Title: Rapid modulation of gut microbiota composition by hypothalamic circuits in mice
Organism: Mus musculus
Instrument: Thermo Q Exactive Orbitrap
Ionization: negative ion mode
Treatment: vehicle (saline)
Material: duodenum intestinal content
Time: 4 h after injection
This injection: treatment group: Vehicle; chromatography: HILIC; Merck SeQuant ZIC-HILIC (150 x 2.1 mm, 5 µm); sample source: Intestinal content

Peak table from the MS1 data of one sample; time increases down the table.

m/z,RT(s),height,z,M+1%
289.0199,143,4.6e5,-,-
295.0494,143,4.6e5,-,-
390.1960,143,4.2e5,-,-
298.9996,143,3.8e5,-,-
178.0003,143,3.4e5,-,-
242.9470,143,3.1e5,-,-
374.1283,143,2.5e5,-,-
321.0464,143,2.3e5,-,-
134.8663,143,2.2e5,-,-
244.9438,143,2.0e5,-,-
815.4881,143,1.9e5,-,-
245.1143,143,1.8e5,-,-
417.2139,143,1.6e5,-,-
443.2513,143,1.6e5,-,-
214.9295,143,1.4e5,-,-
152.9786,143,1.3e5,-,-
177.0413,143,1.1e5,-,-
379.0860,143,1.1e5,-,-
124.0165,143,1.1e5,-,-
191.0205,143,1.1e5,-,-
493.2443,143,8.8e4,-,-
114.0209,143,7.4e4,-,-
497.2387,143,7.2e4,-,-
191.0106,143,7.1e4,-,-
140.0365,143,7.0e4,-,-
149.0289,143,6.2e4,-,-
136.9716,143,5.9e4,-,-
247.1185,143,5.7e4,-,-
233.1031,143,5.3e4,-,-
223.0466,143,5.1e4,-,-
110.0009,143,4.3e4,-,-
793.5052,146,5.7e5,1,41
540.3358,146,5.7e5,1,31
431.2292,146,5.4e5,1,20
91.0015,146,5.2e5,-,-
115.0084,146,4.3e5,-,-
196.9845,146,3.0e5,-,-
795.5195,146,3.0e5,1,42
271.0471,146,2.9e5,-,-
142.0521,146,2.6e5,-,-
495.2235,146,2.3e5,-,-
376.1803,146,2.2e5,-,-
357.1779,146,1.9e5,-,-
79.9567,146,1.8e5,-,-
362.1643,146,1.5e5,-,-
183.0051,146,1.4e5,-,-
169.0153,146,1.4e5,-,-
165.0234,146,1.1e5,-,-
80.9648,146,8.8e4,-,-
162.8950,146,8.1e4,-,-
200.0208,146,7.7e4,-,-
100.0049,146,6.7e4,-,-
109.0420,146,5.8e4,-,-
546.2811,146,5.1e4,-,-
153.0317,146,5.0e4,-,-
327.2333,146,4.2e4,-,-
136.8929,146,4.1e4,-,-
538.3197,149,4.9e5,1,31
197.9762,149,4.8e5,-,-
334.1330,149,3.6e5,-,-
178.9666,149,2.4e5,-,-
203.0206,149,2.2e5,-,-
413.2186,149,2.0e5,-,-
403.1545,149,1.7e5,-,-
379.1392,153,7.7e5,-,-
381.1363,153,2.3e5,-,-
271.0045,153,1.7e5,-,-
840.4483,153,1.3e5,-,-
144.9930,153,1.2e5,-,-
160.8981,153,7.0e4,-,-
191.9948,153,6.3e4,-,-
85.0048,153,5.8e4,-,-
125.0007,153,5.3e4,-,-
136.0528,153,5.3e4,-,-
192.0676,153,4.5e4,-,-
151.0413,153,3.6e4,-,-
145.0518,156,7.9e5,-,-
165.0237,156,4.7e5,-,-
169.0517,156,4.1e5,-,-
179.0030,156,3.9e5,-,-
83.0255,156,3.9e5,-,-
207.0516,156,3.9e5,-,-
128.0189,156,3.8e5,-,-
401.2045,156,3.7e5,-,-
251.0596,156,3.4e5,-,-
130.9312,156,3.2e5,-,-
84.0096,156,3.2e5,-,-
254.0154,156,3.0e5,-,-
545.2776,156,2.8e5,-,-
245.9842,156,2.6e5,-,-
103.0048,156,2.4e5,-,-
492.2427,156,2.4e5,-,-
408.1337,156,2.3e5,-,-
427.1975,156,2.2e5,-,-
144.9246,156,1.9e5,-,-
503.2159,156,1.8e5,-,-
259.0223,156,1.7e5,-,-
82.9466,156,1.7e5,-,-
105.0205,156,1.6e5,-,-
306.1381,156,1.4e5,-,-
136.9925,156,1.4e5,-,-
767.4921,156,1.3e5,-,-
348.1487,156,1.3e5,-,-
221.0308,156,1.3e5,-,-
368.1180,156,1.3e5,-,-
139.0049,156,1.2e5,-,-
110.9771,156,1.2e5,-,-
626.2654,156,1.1e5,-,-
102.0207,156,1.1e5,-,-
552.2986,156,1.1e5,-,-
72.9933,156,1.0e5,-,-
311.1686,156,9.9e4,-,-
355.1991,156,9.9e4,-,-
116.9085,156,9.9e4,-,-
172.0084,156,9.9e4,-,-
84.9437,156,9.8e4,-,-
579.3909,156,9.5e4,-,-
386.1645,156,9.4e4,-,-
325.1845,156,9.1e4,-,-
220.9628,156,8.6e4,-,-
174.0240,156,7.9e4,-,-
137.0256,156,6.3e4,-,-
458.2216,156,5.9e4,-,-
116.9299,156,5.8e4,-,-
90.9933,156,5.7e4,-,-
69.0095,156,5.5e4,-,-
399.2034,156,5.2e4,-,-
137.9765,156,5.0e4,-,-
137.0005,156,4.9e4,-,-
143.0361,156,4.3e4,-,-
187.0985,156,4.3e4,-,-
267.0275,156,4.2e4,-,-
168.0676,159,7.7e5,-,-
223.0650,159,7.5e5,-,-
223.0498,159,7.2e5,-,-
290.1066,159,7.0e5,-,-
193.0512,159,5.6e5,-,-
190.0189,159,5.0e5,-,-
250.0681,159,4.2e5,-,-
352.1223,159,3.1e5,-,-
246.9920,159,3.1e5,-,-
510.2892,159,2.1e5,-,-
513.2522,159,1.9e5,-,-
390.1594,159,1.8e5,-,-
202.0727,159,1.8e5,-,-
206.9974,159,1.7e5,-,-
647.3442,159,1.6e5,-,-
369.2146,159,1.4e5,-,-
118.9054,159,1.4e5,-,-
137.0369,159,1.1e5,-,-
163.0412,159,1.1e5,-,-
166.0156,159,1.1e5,-,-
124.0715,159,1.1e5,-,-
203.0569,159,8.0e4,-,-
237.0442,159,7.8e4,-,-
156.0064,159,6.7e4,-,-
609.3668,159,6.5e4,-,-
316.1519,159,3.6e4,-,-
228.9013,159,3.4e4,-,-
492.2962,162,1.2e5,-,-
442.0785,162,1.1e5,-,-
178.0270,162,5.7e4,-,-
419.2289,166,2.9e5,1,23
190.0729,169,6.3e5,-,-
134.0505,169,5.2e5,-,-
164.0132,169,4.2e5,-,-
257.0781,169,3.1e5,-,-
138.0572,169,2.4e5,-,-
191.0320,169,1.9e5,-,-
244.0288,169,1.4e5,-,-
174.0418,169,1.4e5,-,-
166.0101,169,1.2e5,-,-
233.0126,169,1.0e5,-,-
727.5304,169,8.6e4,-,-
162.8403,169,7.2e4,-,-
91.0146,169,5.6e4,-,-
344.1831,169,5.0e4,-,-
314.1724,169,4.2e4,-,-
309.1017,169,2.8e4,-,-
244.9855,169,2.4e4,-,-
321.0949,172,6.2e5,-,-
328.1879,172,6.0e5,1,15
175.0257,172,5.7e5,-,-
215.1041,172,5.5e5,-,-
261.0072,172,3.2e5,-,-
182.9980,172,2.7e5,-,-
443.1923,172,2.6e5,-,-
289.0862,172,1.9e5,-,-
221.0129,172,1.8e5,-,-
276.0545,172,1.8e5,-,-
91.9907,172,1.4e5,-,-
699.4997,172,1.1e5,-,-
429.1770,172,1.1e5,-,-
160.8431,172,7.3e4,-,-
91.0110,172,7.1e4,-,-
128.9843,172,6.3e4,-,-
287.0076,172,5.8e4,-,-
88.0045,172,4.2e4,-,-
227.1039,172,4.0e4,-,-
320.1173,175,2.0e5,-,-
